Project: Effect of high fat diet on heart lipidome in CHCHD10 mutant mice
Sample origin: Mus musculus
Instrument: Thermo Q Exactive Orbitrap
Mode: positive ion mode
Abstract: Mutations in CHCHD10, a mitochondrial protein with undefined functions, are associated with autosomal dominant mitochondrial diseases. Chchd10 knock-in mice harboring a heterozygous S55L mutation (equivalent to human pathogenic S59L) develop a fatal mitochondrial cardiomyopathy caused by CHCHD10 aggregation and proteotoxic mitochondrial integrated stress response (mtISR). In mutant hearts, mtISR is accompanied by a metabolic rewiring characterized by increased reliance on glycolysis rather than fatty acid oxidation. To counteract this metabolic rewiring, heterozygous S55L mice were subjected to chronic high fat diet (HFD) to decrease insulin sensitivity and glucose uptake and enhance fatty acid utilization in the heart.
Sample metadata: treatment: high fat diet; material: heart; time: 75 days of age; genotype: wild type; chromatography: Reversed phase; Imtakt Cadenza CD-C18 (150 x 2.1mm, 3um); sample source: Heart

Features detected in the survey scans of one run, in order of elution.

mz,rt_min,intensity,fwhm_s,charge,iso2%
591.4405,22.38,3.7e5,8,-,-
680.6173,22.40,3.7e6,14,1,-
627.5697,22.40,1.7e6,8,1,-
656.5808,22.40,1.1e6,20,-,-
904.7586,22.40,7.6e5,13,1,-
794.6869,22.40,7.4e5,12,1,-
1080.8193,22.40,5.2e5,7,-,-
961.7009,22.40,4.0e5,7,1,-
663.9480,22.40,3.5e5,53,-,-
654.6023,22.42,3.5e6,8,1,10
651.6469,22.42,2.2e6,8,1,-
676.6584,22.42,1.3e6,11,1,-
1014.7857,22.42,9.1e5,8,1,-
619.5660,22.42,8.5e5,11,1,-
698.6074,22.42,6.6e5,6,1,-
764.5207,22.42,5.7e5,9,-,-
790.5375,22.42,5.3e5,5,-,-
838.6679,22.42,4.8e5,9,1,-
730.6299,22.42,4.4e5,8,1,-
758.6282,22.42,4.0e5,7,-,-
982.7832,22.42,3.9e5,9,-,-
1008.7944,22.42,3.8e5,13,-,-
597.4871,22.44,5.6e6,11,1,-
662.6429,22.44,3.6e6,11,-,-
577.5186,22.44,2.8e6,8,1,-
1004.7875,22.44,2.4e6,7,1,-
1032.8005,22.44,1.3e6,12,1,30
830.6613,22.44,1.0e6,8,1,-
930.7742,22.44,7.7e5,13,1,-
870.6948,22.44,7.1e5,9,1,-
389.3043,22.44,6.7e5,12,-,-
812.6948,22.44,6.6e5,15,-,-
768.6433,22.44,5.9e5,7,-,-
737.0560,22.44,5.1e5,19,-,-
886.7251,22.44,4.1e5,5,-,-
593.5488,22.44,3.9e5,8,-,-
613.5701,22.46,5.8e6,9,1,-
835.5989,22.46,3.9e6,9,1,17
625.6317,22.46,2.8e6,9,1,-
644.6339,22.46,2.5e6,9,1,13
744.6465,22.46,1.8e6,9,1,18
648.6054,22.46,1.7e6,6,1,18
815.6082,22.46,1.3e6,7,-,-
706.6325,22.46,1.0e6,9,1,-
860.7075,22.46,5.2e5,9,-,-
1028.7935,22.46,4.6e5,6,-,-
809.5847,22.46,4.6e5,20,-,-
734.5680,22.46,4.1e5,11,-,-
879.7420,22.46,3.8e5,4,-,-
545.5076,22.46,3.8e5,7,-,-
748.5257,22.46,3.8e5,18,-,-
1155.0968,22.46,3.5e5,14,-,-
819.6240,22.48,6.2e6,8,1,22
841.6798,22.48,3.4e6,9,1,20
726.6379,22.48,1.9e6,9,1,-
385.2727,22.48,6.2e5,11,-,-
1000.7692,22.48,5.2e5,7,-,-
673.5172,22.48,5.1e5,7,-,-
1170.8505,22.48,4.9e5,6,-,-
282.2786,22.48,4.1e5,29,-,-
715.5639,22.48,4.1e5,7,-,-
914.7786,22.48,3.5e5,7,-,-
908.7340,22.48,3.4e5,15,-,-
723.7320,22.50,5.1e6,7,1,16
737.7477,22.50,4.4e6,6,1,15
1056.8206,22.50,2.5e6,11,1,-
718.6336,22.50,2.1e6,15,1,-
709.6121,22.50,1.9e6,11,1,-
658.6102,22.50,1.9e6,7,-,-
663.6458,22.50,1.6e6,12,1,-
742.6328,22.50,1.3e6,8,1,-
600.6051,22.50,1.2e6,8,1,-
698.6628,22.50,7.3e5,9,1,-
856.7165,22.50,7.0e5,8,1,-
840.6828,22.50,6.4e5,9,-,-
537.5362,22.50,4.1e5,16,-,-
392.2870,22.50,4.0e5,9,-,-
608.6692,22.52,2.9e6,7,1,-
1030.8037,22.52,2.8e6,11,1,-
680.6635,22.52,1.9e6,8,1,18
694.6813,22.52,1.7e6,7,1,-
830.7173,22.52,4.1e5,11,-,-
666.6366,22.52,4.0e5,8,-,-
1156.1002,22.52,3.8e5,13,-,-
885.7361,22.52,3.7e5,9,-,-
683.5971,22.54,3.6e6,7,1,-
700.6233,22.54,3.5e6,7,1,-
1058.8142,22.54,3.2e6,7,1,33
796.6314,22.54,2.0e6,11,-,-
806.5694,22.54,1.3e6,42,-,-
858.7183,22.54,1.2e6,10,1,-
676.6225,22.54,1.2e6,8,-,-
1075.8391,22.54,1.0e6,8,1,33
642.5917,22.54,8.8e5,6,-,-
1078.8174,22.54,7.8e5,10,1,-
720.6865,22.54,7.6e5,7,-,-
784.5833,22.54,6.9e5,38,-,-
769.5564,22.54,6.6e5,9,-,-
783.5723,22.54,5.9e5,23,-,-
310.3099,22.54,5.0e5,7,-,-
264.2680,22.54,4.3e5,7,-,-
659.5944,22.56,2.5e6,16,1,-
547.4720,22.56,2.3e6,7,1,-
708.6105,22.56,1.5e6,7,-,-
682.5985,22.56,8.6e5,7,-,-
1006.7805,22.56,7.0e5,5,1,-
735.6323,22.56,6.9e5,13,-,-
781.6123,22.56,6.4e5,7,-,-
916.7059,22.56,5.4e5,15,-,-
782.6149,22.56,5.2e5,8,-,-
740.5216,22.56,4.9e5,6,-,-
995.7666,22.56,3.6e5,11,-,-
920.3098,22.58,6.5e6,8,1,72
832.7009,22.58,9.5e5,16,1,-
1056.2946,22.58,7.8e5,8,1,-
1054.2949,22.58,7.2e5,7,-,-
882.7172,22.58,4.5e5,18,-,-
790.6236,22.58,3.5e5,15,-,-
833.4711,22.60,3.8e6,13,1,-
850.4980,22.60,3.3e6,13,-,-
1169.7384,22.60,1.8e6,10,1,-
933.7933,22.60,5.1e5,17,-,-
1126.9052,22.60,3.9e5,8,-,-
617.5123,22.62,3.9e6,13,1,-
787.6668,22.62,1.8e6,37,-,-
851.4814,22.62,1.6e6,10,1,-
1187.7501,22.62,9.4e5,12,1,-
813.6875,22.62,7.6e5,9,-,-
1140.9220,22.62,6.3e5,8,-,-
572.5242,22.62,4.4e5,24,-,-
659.5599,22.62,4.2e5,10,-,-
838.6275,22.62,4.1e5,28,-,-
788.6144,22.64,2.4e6,40,-,-
902.8147,22.64,7.6e5,12,-,-
900.7993,22.64,7.2e5,10,-,-
812.6109,22.64,7.1e5,6,-,-
817.7113,22.64,5.9e5,9,-,-
677.6064,22.64,5.1e5,7,-,-
337.2731,22.66,4.3e6,22,1,-
781.4572,22.66,1.9e6,8,1,-
599.4379,22.66,1.5e6,12,1,-
711.6253,22.66,1.1e6,7,1,-
395.3515,22.66,9.0e5,8,-,-
754.6509,22.66,8.2e5,9,1,-
782.6834,22.66,7.8e5,15,1,-
370.4040,22.66,7.7e5,9,-,-
759.6339,22.66,5.9e5,17,-,-
1051.8411,22.66,5.7e5,9,-,-
932.7887,22.66,5.1e5,21,-,-
649.5163,22.67,7.1e6,24,1,17
633.5802,22.67,4.1e6,9,1,-
1034.8149,22.67,2.1e6,10,1,27
808.7024,22.67,1.5e6,14,1,-
367.3202,22.67,1.1e6,10,1,-
784.6406,22.67,9.9e5,8,1,-
728.6519,22.67,8.7e5,15,1,-
1180.9099,22.67,7.8e5,9,1,-
387.2886,22.67,4.0e5,16,-,-
607.5642,22.69,5.2e6,9,1,-
685.6110,22.69,3.0e6,8,1,22
341.3044,22.69,2.6e6,12,1,-
369.3358,22.69,1.8e6,7,1,-
651.5898,22.69,8.1e5,8,-,-
712.6821,22.69,7.9e5,10,1,-
875.7251,22.69,6.7e5,12,-,-
770.5306,22.69,4.2e5,8,-,-
620.7061,22.71,3.6e6,8,1,12
720.6496,22.71,3.5e6,9,1,18
702.6376,22.71,1.7e6,12,1,-
682.6698,22.71,1.6e6,9,1,-
639.6491,22.71,7.2e5,8,-,-
1014.7866,22.71,5.8e5,10,-,-
340.2921,22.71,5.7e5,14,-,-
658.6464,22.71,4.6e5,9,-,-
900.7412,22.71,3.9e5,10,-,-
634.5405,22.73,3.8e6,14,1,-
609.5809,22.73,2.0e6,9,1,-
737.7476,22.73,1.8e6,8,1,-
565.5539,22.73,1.7e6,7,1,-
587.5041,22.73,1.4e6,8,1,-
583.5668,22.73,1.1e6,8,-,-
614.6228,22.73,1.0e6,6,1,-
723.7315,22.73,9.0e5,7,1,-
923.7675,22.73,5.1e5,7,-,-
811.6607,22.73,4.1e5,6,-,-
651.5344,22.75,2.3e6,17,1,-
751.7644,22.75,1.7e6,7,1,-
591.5704,22.75,1.5e6,9,1,-
608.6323,22.75,1.1e6,8,1,-
694.6793,22.75,1.1e6,7,1,-
646.6134,22.75,8.9e5,8,1,-
1042.8170,22.75,6.2e5,8,1,-
310.3101,22.75,4.7e5,8,-,-
677.6611,22.75,4.0e5,16,-,-
1010.8133,22.75,4.0e5,8,1,-
742.6129,22.75,4.0e5,7,-,-
917.7989,22.75,3.9e5,10,-,-
855.7428,22.75,3.7e5,9,-,-
661.6115,22.77,1.8e6,8,1,-
629.5855,22.77,1.6e6,7,1,-
734.6303,22.77,1.0e6,10,-,-
708.6973,22.77,9.4e5,8,1,-
1128.3151,22.77,8.0e5,7,1,97
793.5542,22.77,7.2e5,8,-,-
795.6638,22.77,5.4e5,6,1,-
686.5724,22.77,5.0e5,5,-,-
605.5828,22.77,4.9e5,5,-,-
613.5182,22.77,4.8e5,6,1,-
1015.7922,22.77,4.8e5,9,1,-
734.5695,22.77,4.0e5,10,-,-
995.3296,22.79,5.4e6,8,1,51
994.3287,22.79,5.1e6,8,-,-
1032.8197,22.79,2.3e6,7,1,-
578.5221,22.79,8.6e5,9,-,-
884.7331,22.79,8.1e5,13,-,-
678.6390,22.79,7.0e5,9,1,-
548.4737,22.79,4.3e5,7,-,-
891.7842,22.79,4.1e5,7,-,-
872.7106,22.81,4.0e6,8,1,-
1058.8341,22.81,1.6e6,13,1,63
635.5955,22.81,1.5e6,8,1,-
760.6434,22.81,1.4e6,13,1,-
617.5842,22.81,7.1e5,8,1,-
652.6242,22.81,5.4e5,10,1,-
600.5877,22.81,3.6e5,9,-,-
834.7166,22.83,1.7e6,21,1,-
704.6899,22.83,9.2e5,10,1,-
835.4852,22.83,8.3e5,15,1,-
626.6054,22.83,5.9e5,8,-,-
853.4941,22.83,4.2e5,6,-,-
824.5990,22.83,3.8e5,5,-,-
575.5026,22.85,5.9e6,21,1,-
860.7324,22.85,2.7e6,14,1,-
1028.8024,22.85,2.0e6,10,1,-
786.6590,22.85,1.2e6,20,-,-
852.5146,22.85,5.5e5,15,-,-
1155.0977,22.85,4.4e5,19,-,-
1172.7561,22.85,4.1e5,10,-,-
682.6337,22.87,2.3e6,14,1,-
886.7475,22.87,1.7e6,13,1,-
636.5542,22.87,1.4e6,26,1,-
936.7627,22.87,5.4e5,13,-,-
607.5064,22.87,5.1e5,12,-,-
619.5238,22.87,4.4e5,24,-,-
645.5434,22.87,3.8e5,10,-,-
699.5940,22.87,3.6e5,10,-,-
848.7677,22.87,3.6e5,10,-,-
810.5999,22.89,3.5e6,41,1,-
760.5847,22.89,1.9e6,42,1,-
900.7994,22.89,1.4e6,5,1,-
758.5673,22.89,1.3e6,20,1,-
902.8143,22.89,1.2e6,5,1,-
876.8001,22.89,1.2e6,5,1,-
874.7843,22.89,1.1e6,5,1,-
782.5699,22.89,1.1e6,40,-,-
768.5513,22.89,1.0e6,14,1,-
776.5571,22.89,7.8e5,6,-,-
1054.8172,22.89,7.5e5,13,1,-
655.6004,22.89,7.5e5,12,-,-
807.5719,22.89,6.4e5,9,-,-
910.7487,22.89,6.2e5,19,1,-
898.7869,22.89,5.0e5,3,-,-
726.6949,22.89,4.9e5,9,-,-
647.5955,22.89,4.5e5,10,1,-
809.5853,22.89,4.3e5,10,-,-
850.7831,22.89,4.1e5,20,-,-
748.5256,22.89,4.0e5,14,-,-
935.8090,22.89,4.0e5,9,-,-
586.5402,22.89,3.9e5,15,-,-
656.6165,22.89,3.4e5,10,-,-
828.6491,22.91,3.4e6,8,1,18
653.6621,22.91,1.4e6,9,1,-
787.6034,22.91,1.1e6,38,-,-
810.6580,22.91,6.5e5,9,-,-
664.6594,22.93,3.8e6,8,1,12
696.6854,22.93,2.3e6,8,1,10
892.7168,22.93,1.7e6,8,1,26
684.6125,22.93,1.6e6,13,-,-
754.6706,22.93,5.6e5,7,-,-
944.7379,22.93,4.4e5,19,1,-
862.6911,22.93,4.4e5,15,-,-
770.6649,22.93,4.1e5,7,-,-
1156.9094,22.93,3.9e5,5,1,69
861.5015,22.93,3.7e5,10,-,-
1068.3479,22.95,4.3e6,8,1,91
646.6482,22.95,2.4e6,8,1,10
782.6433,22.95,1.4e6,6,1,-
708.6484,22.95,1.4e6,13,1,-
710.6288,22.95,1.2e6,8,-,-
713.6429,22.95,1.2e6,7,1,-
794.6188,22.95,1.1e6,11,-,-
730.6692,22.95,1.0e6,7,1,-
1182.9262,22.95,1.0e6,7,1,42
653.5486,22.95,8.0e5,9,1,-
1035.8163,22.95,5.7e5,6,-,-
836.6756,22.95,4.6e5,17,-,-
829.6942,22.95,4.3e5,6,-,-
609.5240,22.95,3.7e5,7,-,-
762.6598,22.97,3.4e6,7,1,15
736.6437,22.97,3.3e6,7,1,21
615.5339,22.97,1.7e6,7,1,-
1004.8033,22.97,1.5e6,7,1,-
704.6539,22.97,8.8e5,5,-,-
338.3411,22.97,7.7e5,80,-,-
662.9464,22.97,6.2e5,31,1,-
908.7885,22.97,5.2e5,14,1,-
934.8048,22.97,5.1e5,14,-,-
746.6634,22.97,4.9e5,14,1,-
1031.8212,22.97,4.7e5,7,-,-
1056.8280,22.97,4.5e5,15,1,-
737.0567,22.97,4.1e5,21,-,-
473.3982,22.97,3.5e5,20,-,-
687.6270,22.98,2.0e6,7,1,-
810.7172,22.98,1.8e6,6,1,-
1187.7475,22.98,1.3e6,5,1,-
838.6925,22.98,9.3e5,8,-,-
790.6822,22.98,4.5e5,4,-,-
928.7719,22.98,3.5e5,6,-,-
722.6646,23.00,3.5e6,5,1,-
836.7318,23.00,3.1e6,9,1,-
1042.8184,23.00,2.3e6,8,-,-
809.4906,23.00,2.1e6,5,-,-
864.7593,23.00,8.8e5,5,-,-
1044.8257,23.00,7.6e5,5,-,-
892.7934,23.00,7.5e5,7,1,-
913.7661,23.00,7.5e5,13,-,-
914.7220,23.00,6.9e5,4,-,-
964.7934,23.00,6.0e5,5,-,-
915.7817,23.00,5.8e5,9,-,-
838.6664,23.04,4.7e6,9,-,-
563.4091,23.04,4.1e6,9,-,-
319.1900,23.04,2.5e6,5,-,-
313.2886,23.04,2.1e6,11,-,-
469.3309,23.04,1.8e6,6,-,-
367.3352,23.04,8.8e5,11,-,-
449.4139,23.04,7.5e5,11,-,-
739.5654,23.06,6.4e6,8,1,-
699.5343,23.06,6.3e6,11,1,14
575.4087,23.06,6.0e6,9,-,-
373.2367,23.06,5.4e6,9,-,-
599.5533,23.06,5.3e6,11,1,-
589.4248,23.06,4.9e6,6,1,-
685.5186,23.06,4.7e6,8,1,19
327.3042,23.06,4.6e6,9,1,-
833.5836,23.06,4.4e6,12,1,-
495.3463,23.06,4.0e6,8,-,-
696.6492,23.06,3.8e6,8,1,-
521.3620,23.06,3.5e6,9,1,-
477.4449,23.06,3.4e6,9,1,-
465.4451,23.06,3.3e6,5,-,-
781.6107,23.06,3.0e6,7,-,-
657.4877,23.06,2.9e6,7,-,-
413.2679,23.06,2.7e6,7,-,-
395.3667,23.06,2.7e6,9,-,-
381.3513,23.06,2.5e6,8,-,-
546.5109,23.06,2.5e6,8,-,-
427.2840,23.06,2.4e6,9,-,-
409.3825,23.06,2.4e6,9,-,-
263.1275,23.06,2.2e6,9,-,-
271.2416,23.06,2.2e6,6,-,-
259.2419,23.06,2.1e6,8,-,-
1142.3659,23.06,1.9e6,8,-,-
381.2422,23.06,1.8e6,6,-,-
273.2574,23.06,1.7e6,7,-,-
435.3984,23.06,1.6e6,6,-,-
475.4295,23.06,1.5e6,6,-,-
299.2730,23.06,1.3e6,6,-,-
371.2213,23.06,7.7e5,9,-,-
355.3352,23.06,7.6e5,13,-,-
339.3043,23.06,7.2e5,9,-,-
421.3821,23.06,6.6e5,11,-,-
367.2267,23.06,6.3e5,7,-,-
767.6315,23.06,6.1e5,7,-,-
768.6325,23.06,6.0e5,7,-,-
333.2059,23.06,5.5e5,11,-,-
617.4554,23.08,5.6e6,7,-,-
331.1897,23.08,4.9e6,11,1,-
727.5656,23.08,4.6e6,9,1,-
481.3305,23.08,4.4e6,8,1,-
796.5538,23.08,4.2e6,9,-,-
387.2522,23.08,4.1e6,8,1,-
631.4711,23.08,3.8e6,11,1,20
796.7080,23.08,3.7e6,12,-,-
1144.3655,23.08,3.6e6,7,1,-
463.4290,23.08,3.3e6,8,1,-
824.6615,23.08,3.2e6,6,-,-
823.6572,23.08,3.2e6,11,-,-
796.5691,23.08,2.8e6,11,-,-
1143.3659,23.08,2.7e6,6,-,-
341.3199,23.08,2.6e6,7,-,-
585.5388,23.08,2.5e6,9,-,-
611.5551,23.08,2.4e6,7,1,-
643.4717,23.08,2.4e6,7,-,-
889.7672,23.08,2.4e6,14,-,-
658.4898,23.08,2.2e6,5,-,-
407.3666,23.08,1.7e6,5,-,-
597.5385,23.08,9.6e5,7,-,-
345.2058,23.08,9.0e5,11,-,-
531.4920,23.08,8.9e5,9,-,-
423.2889,23.08,8.6e5,11,-,-
